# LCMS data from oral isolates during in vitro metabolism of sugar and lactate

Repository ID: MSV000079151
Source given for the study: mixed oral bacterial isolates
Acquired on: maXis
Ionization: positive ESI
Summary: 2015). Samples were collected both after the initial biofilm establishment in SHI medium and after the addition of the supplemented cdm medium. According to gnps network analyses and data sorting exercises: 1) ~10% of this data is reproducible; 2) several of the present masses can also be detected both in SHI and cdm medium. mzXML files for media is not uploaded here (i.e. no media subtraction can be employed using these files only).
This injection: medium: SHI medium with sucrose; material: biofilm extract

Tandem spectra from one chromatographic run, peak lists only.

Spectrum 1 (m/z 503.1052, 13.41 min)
{"peaks": [[171.045, 763], [172.047, 445], [173.059, 783], [201.050, 999], [213.055, 574], [214.059, 682], [283.046, 466], [452.377, 574], [465.328, 655], [466.332, 459]]}

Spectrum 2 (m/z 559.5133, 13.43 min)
{"peaks": [[184.072, 211], [199.036, 196], [201.054, 242], [213.052, 280], [216.774, 157], [225.089, 196], [275.037, 159], [275.089, 234], [540.383, 188], [559.518, 999]]}

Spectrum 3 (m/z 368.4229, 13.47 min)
{"peaks": [[151.175, 78], [184.075, 179], [266.997, 213], [268.974, 173], [285.008, 157], [299.062, 137], [355.070, 177], [356.070, 98], [366.368, 99], [368.423, 999]]}

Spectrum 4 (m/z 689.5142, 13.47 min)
{"peaks": [[184.069, 308], [197.062, 164], [224.123, 161], [339.291, 217], [342.306, 142], [449.345, 211], [549.512, 284], [550.537, 172], [551.495, 209], [689.513, 999]]}

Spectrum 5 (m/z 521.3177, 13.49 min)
{"peaks": [[149.043, 159], [167.054, 169], [207.030, 191], [223.063, 927], [225.041, 872], [226.045, 145], [281.049, 301], [299.060, 999], [300.061, 217], [521.315, 362]]}

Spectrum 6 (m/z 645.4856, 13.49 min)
{"peaks": [[195.119, 142], [197.057, 105], [209.128, 91], [225.089, 175], [447.324, 123], [465.340, 154], [507.477, 126], [508.470, 108], [643.586, 94], [645.488, 999]]}

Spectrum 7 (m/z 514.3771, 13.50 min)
{"peaks": [[163.039, 333], [223.075, 999], [256.260, 242], [283.257, 186], [289.119, 786], [290.122, 363], [448.327, 174], [471.799, 187], [499.333, 252], [514.376, 565]]}

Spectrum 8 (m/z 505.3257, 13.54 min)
{"peaks": [[184.215, 54], [253.257, 56], [265.182, 68], [299.068, 73], [349.314, 60], [355.064, 94], [420.326, 58], [447.322, 131], [503.308, 68], [505.324, 999]]}

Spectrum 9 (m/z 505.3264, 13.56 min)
{"peaks": [[95.101, 37], [113.130, 36], [141.162, 37], [183.211, 69], [223.032, 47], [265.191, 90], [274.981, 36], [449.376, 38], [490.448, 36], [505.326, 999]]}

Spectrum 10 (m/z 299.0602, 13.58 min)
{"peaks": [[225.037, 122], [227.016, 114], [267.001, 110], [281.048, 329], [282.046, 165], [283.033, 218], [284.028, 165], [285.025, 215], [297.239, 120], [299.060, 999]]}

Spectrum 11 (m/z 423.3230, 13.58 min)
{"peaks": [[125.100, 769], [132.099, 792], [151.096, 804], [155.078, 873], [211.127, 827], [244.216, 758], [250.094, 735], [375.293, 746], [382.404, 999], [384.795, 861]]}

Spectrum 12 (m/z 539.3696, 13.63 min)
{"peaks": [[240.105, 160], [257.208, 138], [281.295, 217], [282.278, 999], [283.281, 231], [299.302, 186], [449.337, 539], [537.353, 347], [537.530, 659], [539.368, 480]]}

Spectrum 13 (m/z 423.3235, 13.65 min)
{"peaks": [[66.994, 74], [150.026, 118], [159.012, 78], [226.214, 999], [227.102, 80], [227.199, 71], [244.224, 284], [254.243, 81], [365.248, 73], [423.321, 116]]}

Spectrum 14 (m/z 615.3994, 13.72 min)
{"peaks": [[198.067, 197], [199.072, 223], [224.081, 177], [225.090, 565], [239.106, 295], [448.326, 181], [449.339, 738], [450.342, 377], [451.358, 180], [615.399, 999]]}

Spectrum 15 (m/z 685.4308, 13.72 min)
{"peaks": [[105.069, 115], [121.064, 74], [252.151, 84], [265.273, 71], [447.324, 77], [449.346, 85], [625.393, 116], [626.522, 73], [665.457, 70], [685.433, 999]]}

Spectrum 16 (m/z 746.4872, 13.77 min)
{"peaks": [[439.199, 402], [495.265, 971], [496.266, 355], [497.273, 220], [551.328, 696], [603.525, 203], [607.384, 316], [663.448, 999], [664.453, 964], [665.461, 192]]}

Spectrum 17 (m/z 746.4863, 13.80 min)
{"peaks": [[184.070, 140], [495.264, 746], [496.267, 233], [551.326, 261], [552.331, 134], [607.392, 130], [663.450, 999], [664.451, 442], [665.455, 122], [743.514, 121]]}

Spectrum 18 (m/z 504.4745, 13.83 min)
{"peaks": [[149.047, 139], [198.224, 146], [226.179, 157], [235.035, 161], [277.207, 212], [277.236, 135], [315.268, 144], [447.388, 156], [487.452, 208], [504.476, 999]]}

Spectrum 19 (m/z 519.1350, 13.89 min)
{"peaks": [[149.043, 116], [167.054, 123], [207.030, 183], [223.062, 647], [225.042, 626], [281.048, 344], [283.032, 105], [299.060, 999], [300.058, 213], [503.101, 136]]}

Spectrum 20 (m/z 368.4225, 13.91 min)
{"peaks": [[159.116, 159], [266.997, 466], [268.977, 309], [281.051, 139], [285.010, 692], [286.007, 131], [355.069, 999], [356.065, 298], [366.368, 190], [368.424, 855]]}

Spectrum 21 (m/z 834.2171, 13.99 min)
{"peaks": [[223.063, 689], [281.050, 527], [285.009, 495], [299.060, 999], [355.069, 604], [356.069, 526], [359.026, 429], [371.100, 651], [445.120, 512], [834.221, 507]]}

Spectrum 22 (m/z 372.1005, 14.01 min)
{"peaks": [[149.043, 140], [266.999, 216], [268.979, 148], [285.008, 387], [286.010, 218], [299.059, 141], [355.068, 999], [356.071, 282], [357.065, 159], [369.427, 176]]}

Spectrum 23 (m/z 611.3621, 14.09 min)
{"peaks": [[311.083, 77], [387.112, 330], [388.115, 124], [443.175, 999], [444.178, 256], [499.236, 790], [500.243, 226], [555.296, 472], [556.302, 139], [611.362, 910]]}

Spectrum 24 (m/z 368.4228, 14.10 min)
{"peaks": [[124.124, 91], [133.103, 89], [267.001, 174], [268.973, 114], [283.027, 166], [285.007, 423], [303.017, 138], [355.067, 889], [366.371, 195], [368.423, 999]]}

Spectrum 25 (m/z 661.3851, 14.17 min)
{"peaks": [[187.074, 358], [197.059, 535], [198.057, 335], [213.052, 333], [215.068, 779], [223.074, 420], [225.090, 377], [265.119, 627], [447.324, 292], [661.389, 999]]}

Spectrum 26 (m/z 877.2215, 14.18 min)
{"peaks": [[285.007, 278], [299.059, 414], [355.068, 942], [356.069, 293], [359.025, 391], [371.101, 999], [372.101, 385], [373.093, 313], [429.085, 256], [445.118, 418]]}

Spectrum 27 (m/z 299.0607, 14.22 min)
{"peaks": [[115.966, 143], [193.003, 143], [210.992, 232], [266.995, 531], [281.052, 602], [282.055, 185], [283.031, 205], [283.047, 227], [284.031, 334], [299.059, 999]]}

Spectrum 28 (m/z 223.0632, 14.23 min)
{"peaks": [[176.978, 170], [191.000, 697], [191.999, 203], [196.973, 170], [207.032, 886], [208.033, 170], [209.011, 999], [209.039, 182], [210.997, 220], [223.063, 619]]}

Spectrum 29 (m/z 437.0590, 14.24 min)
{"peaks": [[223.064, 228], [260.026, 999], [261.027, 507], [262.022, 395], [283.042, 219], [285.001, 213], [287.031, 331], [299.061, 449], [355.066, 284], [399.006, 204]]}

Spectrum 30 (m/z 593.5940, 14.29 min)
{"peaks": [[223.063, 339], [264.266, 461], [281.048, 329], [297.083, 420], [299.059, 721], [309.323, 230], [310.309, 614], [311.313, 303], [355.068, 999], [593.595, 463]]}

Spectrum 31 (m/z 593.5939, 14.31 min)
{"peaks": [[223.063, 404], [264.264, 423], [297.080, 436], [299.061, 450], [301.058, 419], [310.310, 963], [311.311, 421], [313.271, 620], [355.068, 999], [593.593, 869]]}

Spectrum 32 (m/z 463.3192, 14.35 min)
{"peaks": [[159.042, 255], [201.054, 360], [223.063, 297], [225.049, 276], [227.068, 281], [239.067, 675], [299.060, 342], [423.325, 291], [445.310, 326], [463.320, 999]]}

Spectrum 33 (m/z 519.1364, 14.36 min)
{"peaks": [[223.063, 599], [225.043, 524], [252.148, 150], [281.049, 212], [283.030, 249], [299.060, 999], [300.061, 153], [415.035, 205], [503.107, 170], [517.370, 150]]}

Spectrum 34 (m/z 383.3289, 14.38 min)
{"peaks": [[133.101, 71], [149.919, 77], [157.100, 152], [159.115, 71], [165.166, 70], [197.131, 85], [217.193, 69], [229.190, 74], [245.224, 112], [383.329, 999]]}

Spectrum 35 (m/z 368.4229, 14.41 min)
{"peaks": [[267.000, 246], [268.978, 299], [281.048, 132], [283.028, 117], [285.008, 616], [286.019, 135], [299.059, 168], [355.069, 999], [356.070, 196], [368.424, 781]]}

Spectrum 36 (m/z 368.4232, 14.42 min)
{"peaks": [[102.119, 126], [145.102, 108], [207.037, 105], [266.998, 309], [268.976, 199], [285.007, 481], [299.059, 272], [355.066, 912], [356.070, 153], [368.423, 999]]}

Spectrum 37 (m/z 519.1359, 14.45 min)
{"peaks": [[281.048, 223], [282.046, 290], [283.029, 333], [299.061, 999], [300.063, 234], [326.962, 394], [415.033, 333], [416.032, 337], [417.030, 361], [517.365, 238]]}

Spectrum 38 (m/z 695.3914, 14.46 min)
{"peaks": [[171.045, 287], [197.058, 999], [198.061, 261], [199.036, 175], [201.053, 301], [212.045, 131], [213.053, 183], [241.085, 131], [449.351, 143], [693.606, 139]]}

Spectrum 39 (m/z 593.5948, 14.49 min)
{"peaks": [[221.082, 209], [285.008, 396], [299.060, 487], [309.324, 229], [310.309, 999], [327.337, 186], [355.070, 697], [356.069, 210], [357.065, 205], [593.597, 690]]}

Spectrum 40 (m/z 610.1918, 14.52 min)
{"peaks": [[221.086, 343], [223.067, 583], [239.100, 404], [266.998, 398], [285.013, 422], [299.066, 455], [355.073, 999], [356.075, 400], [371.107, 643], [610.190, 780]]}
